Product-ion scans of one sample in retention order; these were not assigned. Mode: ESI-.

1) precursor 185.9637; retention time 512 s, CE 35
124.007 / 67%; 115.961 / 55%; 91.076 / 53%; 87.910 / 37%; 66.024 / 33%
61.995 / 37%; 60.992 / 100%

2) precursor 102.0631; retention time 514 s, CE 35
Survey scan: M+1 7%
102.063 / 100%; 73.061 / 3%; 60.992 / 89%; 59.049 / 4%; 57.033 / 13%
53.057 / 3%

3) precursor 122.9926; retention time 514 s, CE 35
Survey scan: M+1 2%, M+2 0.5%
106.980 / 3%; 85.873 / 1%; 79.956 / 30%; 60.992 / 100%; 58.028 / 1%

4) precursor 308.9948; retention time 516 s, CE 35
243.771 / 1%; 216.851 / 2%; 136.923 / 1%; 95.056 / 1%; 60.992 / 100%

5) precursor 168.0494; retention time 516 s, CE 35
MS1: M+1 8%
168.049 / 100%; 125.096 / 7%; 124.006 / 7%; 81.952 / 30%; 68.995 / 5%

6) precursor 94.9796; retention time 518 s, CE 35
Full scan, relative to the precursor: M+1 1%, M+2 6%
94.979 / 33%; 76.969 / 100%

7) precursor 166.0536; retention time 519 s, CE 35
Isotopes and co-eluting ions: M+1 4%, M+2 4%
166.054 / 100%; 122.032 / 4%; 80.964 / 3%; 79.956 / 35%; 68.995 / 5%

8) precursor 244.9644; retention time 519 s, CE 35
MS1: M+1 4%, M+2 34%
111.080 / 34%; 87.007 / 51%; 60.992 / 100%; 60.004 / 28%

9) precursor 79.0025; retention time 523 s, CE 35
74.824 / 2%; 74.139 / 2%; 60.992 / 100%; 59.671 / 2%; 58.993 / 2%
51.679 / 1%; 51.107 / 1%; 50.535 / 2%

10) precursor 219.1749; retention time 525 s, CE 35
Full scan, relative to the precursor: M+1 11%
219.175 / 100%; 157.087 / 3%; 91.076 / 4%; 87.007 / 7%; 70.975 / 2%
57.033 / 5%

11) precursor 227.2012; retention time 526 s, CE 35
227.201 / 100%; 181.221 / 5%; 113.953 / 5%; 87.007 / 5%; 84.060 / 5%

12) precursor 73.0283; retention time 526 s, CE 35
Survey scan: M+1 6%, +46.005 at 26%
73.028 / 100%; 58.499 / 2%; 52.636 / 2%

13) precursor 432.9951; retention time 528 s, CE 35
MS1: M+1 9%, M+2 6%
157.189 / 2%; 134.975 / 2%; 131.140 / 2%; 91.080 / 2%; 91.075 / 3%
60.992 / 100%

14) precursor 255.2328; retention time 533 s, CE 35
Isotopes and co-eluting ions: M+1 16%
255.233 / 100%; 190.398 / 1%; 187.338 / 1%; 178.856 / 1%; 105.231 / 1%
72.726 / 1%

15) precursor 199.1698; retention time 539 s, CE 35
199.170 / 99%; 146.987 / 14%; 128.996 / 100%; 76.001 / 4%; 68.995 / 26%
58.993 / 24%

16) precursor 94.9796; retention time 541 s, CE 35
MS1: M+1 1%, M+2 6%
94.980 / 29%; 76.969 / 100%

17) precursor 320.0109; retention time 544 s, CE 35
198.882 / 16%; 162.920 / 24%; 146.045 / 100%; 128.034 / 58%; 91.079 / 31%

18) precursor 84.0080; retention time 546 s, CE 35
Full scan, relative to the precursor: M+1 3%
84.008 / 100%; 70.284 / 77%; 67.628 / 77%; 66.474 / 78%; 65.622 / 98%
61.969 / 79%

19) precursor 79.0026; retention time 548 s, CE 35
76.388 / 2%; 69.216 / 2%; 64.635 / 2%; 60.992 / 100%; 59.860 / 2%
55.410 / 2%; 55.311 / 2%; 54.278 / 2%

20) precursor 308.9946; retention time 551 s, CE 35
281.214 / 2%; 162.902 / 2%; 132.029 / 6%; 91.076 / 3%; 64.958 / 1%
60.992 / 100%

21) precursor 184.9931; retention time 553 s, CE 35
141.129 / 1%; 114.957 / 64%; 104.025 / 1%; 97.065 / 2%; 60.992 / 100%

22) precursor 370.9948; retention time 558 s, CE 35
166.054 / 2%; 151.412 / 2%; 138.732 / 2%; 108.425 / 2%; 91.079 / 2%
60.992 / 100%; 57.585 / 1%; 54.479 / 1%; 50.701 / 1%

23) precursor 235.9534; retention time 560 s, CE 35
220.146 / 8%; 125.009 / 6%; 91.078 / 7%; 61.987 / 100%; 57.085 / 5%

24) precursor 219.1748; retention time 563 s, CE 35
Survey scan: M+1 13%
219.175 / 100%; 201.112 / 5%; 176.094 / 3%; 143.070 / 4%; 87.007 / 4%
61.038 / 3%; 57.033 / 3%; 56.958 / 3%

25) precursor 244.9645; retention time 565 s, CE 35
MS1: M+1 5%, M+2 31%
177.897 / 44%; 91.080 / 65%; 91.075 / 100%; 87.007 / 52%; 60.992 / 71%
59.013 / 56%; 51.971 / 43%

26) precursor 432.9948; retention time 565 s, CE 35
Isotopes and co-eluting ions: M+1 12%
421.699 / 2%; 243.951 / 2%; 235.788 / 2%; 211.166 / 2%; 125.894 / 2%
60.992 / 100%; 58.047 / 1%

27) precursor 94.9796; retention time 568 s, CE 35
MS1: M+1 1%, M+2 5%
94.980 / 28%; 76.969 / 100%

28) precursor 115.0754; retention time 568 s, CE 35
115.075 / 100%; 97.029 / 25%; 71.049 / 73%; 71.013 / 14%; 59.013 / 16%

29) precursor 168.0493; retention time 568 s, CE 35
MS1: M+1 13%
168.049 / 100%; 125.096 / 9%; 96.968 / 20%; 81.952 / 39%; 78.958 / 6%
68.995 / 7%

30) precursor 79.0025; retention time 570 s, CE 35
76.731 / 2%; 70.903 / 2%; 70.448 / 2%; 66.650 / 2%; 60.992 / 100%
58.993 / 5%; 57.430 / 2%; 52.644 / 2%

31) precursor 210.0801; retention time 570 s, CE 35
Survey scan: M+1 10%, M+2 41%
192.903 / 12%; 166.054 / 100%; 79.956 / 5%; 78.958 / 33%

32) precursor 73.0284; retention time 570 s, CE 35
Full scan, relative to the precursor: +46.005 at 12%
73.028 / 100%; 50.746 / 2%

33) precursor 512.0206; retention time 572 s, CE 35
339.192 / 3%; 149.853 / 2%; 118.078 / 2%; 91.081 / 2%; 91.076 / 6%
81.081 / 2%; 79.003 / 2%; 60.992 / 100%; 56.042 / 2%; 54.000 / 1%

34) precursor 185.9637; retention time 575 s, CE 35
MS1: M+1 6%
96.032 / 48%; 91.076 / 72%; 71.101 / 45%; 61.996 / 38%; 60.992 / 100%
53.922 / 36%

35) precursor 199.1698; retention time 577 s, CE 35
199.170 / 100%; 192.238 / 4%; 146.987 / 7%; 146.018 / 4%; 128.996 / 84%
99.006 / 6%; 91.079 / 10%; 68.995 / 22%; 64.070 / 4%; 61.059 / 4%
58.993 / 18%; 55.914 / 4%

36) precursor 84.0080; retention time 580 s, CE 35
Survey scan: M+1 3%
69.959 / 100%; 62.388 / 96%; 53.954 / 94%; 52.421 / 99%

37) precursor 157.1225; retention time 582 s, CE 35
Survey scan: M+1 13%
157.123 / 100%; 139.075 / 2%; 113.060 / 10%; 94.980 / 4%; 90.970 / 4%
87.007 / 2%; 74.993 / 3%

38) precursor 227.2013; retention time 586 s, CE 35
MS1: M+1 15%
227.202 / 100%; 137.113 / 5%; 130.993 / 6%

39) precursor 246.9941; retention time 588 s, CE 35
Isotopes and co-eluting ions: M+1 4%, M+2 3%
60.992 / 100%

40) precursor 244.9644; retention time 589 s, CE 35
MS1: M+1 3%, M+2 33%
186.356 / 18%; 163.307 / 15%; 153.225 / 15%; 142.380 / 16%; 142.352 / 14%
87.008 / 28%; 70.472 / 15%; 69.850 / 14%; 67.494 / 12%; 64.164 / 12%
60.992 / 100%; 59.013 / 13%; 58.336 / 13%

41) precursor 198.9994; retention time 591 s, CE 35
155.108 / 8%; 137.096 / 6%; 128.996 / 100%; 99.005 / 8%; 91.081 / 10%
76.093 / 5%; 68.995 / 29%; 58.993 / 18%

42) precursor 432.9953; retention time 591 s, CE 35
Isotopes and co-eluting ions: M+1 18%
285.895 / 2%; 276.858 / 2%; 211.750 / 2%; 81.984 / 2%; 61.920 / 1%
60.992 / 100%

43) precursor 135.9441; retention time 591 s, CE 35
135.944 / 75%; 117.073 / 5%; 109.941 / 100%; 94.979 / 8%; 80.964 / 5%

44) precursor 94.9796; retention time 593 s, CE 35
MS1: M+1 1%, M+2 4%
94.980 / 29%; 76.969 / 100%

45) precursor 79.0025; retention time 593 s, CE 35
70.534 / 2%; 68.083 / 2%; 63.607 / 2%; 60.992 / 100%; 58.993 / 3%
52.884 / 2%; 50.857 / 2%

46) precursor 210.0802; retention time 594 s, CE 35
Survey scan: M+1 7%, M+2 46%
196.504 / 5%; 192.902 / 5%; 166.054 / 100%; 123.695 / 5%; 119.526 / 5%
95.587 / 4%; 91.076 / 7%; 76.325 / 5%; 73.483 / 4%; 66.747 / 4%
66.220 / 5%; 63.881 / 4%; 59.386 / 3%; 53.593 / 3%; 50.293 / 4%

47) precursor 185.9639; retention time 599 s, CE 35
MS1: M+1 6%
115.961 / 38%; 71.902 / 28%; 61.996 / 28%; 61.018 / 27%; 60.992 / 100%

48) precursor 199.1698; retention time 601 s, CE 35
199.170 / 100%; 137.097 / 6%; 128.996 / 75%; 126.954 / 5%; 111.081 / 5%
99.006 / 5%; 91.075 / 5%; 68.995 / 18%; 58.993 / 20%

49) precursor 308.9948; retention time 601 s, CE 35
153.072 / 2%; 91.078 / 3%; 60.992 / 100%; 52.052 / 2%

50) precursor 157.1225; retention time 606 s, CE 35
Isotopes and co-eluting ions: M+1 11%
157.123 / 100%; 135.082 / 2%; 131.091 / 1%; 129.055 / 2%; 113.095 / 2%
113.060 / 8%; 91.076 / 2%; 90.970 / 4%; 74.993 / 2%

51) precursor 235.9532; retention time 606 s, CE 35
220.147 / 14%; 118.837 / 5%; 91.079 / 8%; 61.987 / 100%

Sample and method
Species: Mus musculus
Instrument: Thermo Q Exactive Orbitrap
Sample: treatment: IL-2 and IL-15 stimulation; material: primary NK cells from spleen
Project: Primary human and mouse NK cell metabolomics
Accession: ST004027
